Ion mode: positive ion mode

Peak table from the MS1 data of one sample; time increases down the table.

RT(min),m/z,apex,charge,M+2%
18.67,299.075,4.1e0,-,-
18.69,161.975,1.8e1,-,-
18.69,113.944,9.1e0,-,-
18.69,442.766,5.9e0,-,-
18.70,185.993,1.3e1,-,-
18.70,100.958,9.1e0,-,-
18.72,135.947,1.4e1,-,-
18.72,301.860,1.3e1,-,-
18.74,297.093,1.8e1,-,-
18.74,221.086,7.6e0,-,-
18.74,401.756,7.1e0,-,-
18.76,385.845,6.1e0,-,-
18.76,153.130,5.1e0,-,-
18.77,125.970,1.7e1,-,-
18.77,260.888,6.1e0,-,-
18.79,156.973,1.1e1,-,-
18.79,128.034,7.1e0,-,-
18.79,155.973,7.1e0,-,-
18.81,138.973,1.3e1,-,-
18.81,139.963,1.1e1,-,-
18.82,297.086,2.6e1,-,-
18.82,137.966,2.2e1,-,-
18.82,144.969,1.6e1,-,-
18.82,146.958,1.4e1,-,-
18.82,304.851,1.0e1,-,-
18.86,250.866,7.1e0,-,-
18.86,422.773,5.1e0,-,-
18.89,103.962,1.1e1,-,-
18.89,447.789,8.1e0,-,-
18.89,347.828,3.0e0,-,-
18.91,306.890,1.4e1,-,-
18.91,102.969,1.1e1,-,-
18.91,382.849,1.0e1,-,-
18.93,137.969,1.9e1,-,-
18.93,116.957,1.8e1,-,-
18.93,272.878,1.1e1,-,-
18.93,433.738,9.7e0,-,-
18.93,591.657,4.1e0,-,-
18.94,391.298,7.1e0,-,-
18.94,117.987,5.8e0,-,-
18.94,744.624,3.0e0,-,-
18.96,281.055,1.3e1,-,-
18.98,138.976,1.4e1,-,-
18.99,297.089,2.8e1,-,-
18.99,135.952,1.1e1,-,-
18.99,548.673,9.1e0,-,-
18.99,178.996,8.1e0,-,-
19.01,140.952,1.2e1,-,-
19.03,107.953,7.3e0,-,-
19.03,153.127,6.1e0,-,-
19.04,146.961,1.3e1,-,-
19.04,401.743,8.1e0,-,-
19.04,491.736,6.6e0,-,-
19.04,128.033,5.1e0,-,-
19.10,135.947,1.7e1,-,-
19.10,306.890,1.2e1,-,-
19.11,298.089,8.1e0,-,-
19.13,431.743,1.2e1,-,-
19.13,144.970,1.1e1,-,-
19.13,113.968,9.1e0,-,-
19.13,221.089,8.6e0,-,-
19.13,113.941,8.1e0,-,-
19.13,155.970,7.1e0,-,-
19.13,447.807,6.0e0,-,-
19.13,554.641,5.1e0,-,-
19.15,138.972,1.0e1,-,-
19.16,289.832,1.5e1,-,-
19.16,223.072,1.4e1,-,-
19.18,101.103,4.1e0,-,-
19.20,125.969,1.8e1,-,-
19.20,124.961,5.1e0,-,-
19.25,135.948,1.9e1,-,-
19.25,126.973,1.0e1,-,-
19.25,435.768,4.1e0,-,-
19.27,155.975,8.1e0,-,-
19.27,406.738,5.1e0,-,-
19.28,183.966,6.1e0,-,-
19.30,298.862,1.1e1,-,-
19.30,100.507,5.1e0,-,-
19.32,302.857,1.0e1,-,-
19.33,297.088,2.6e1,-,-
19.33,188.984,9.7e0,-,-
19.35,178.999,8.3e0,-,-
19.42,220.439,3.0e0,-,-
19.44,272.875,7.9e0,-,-
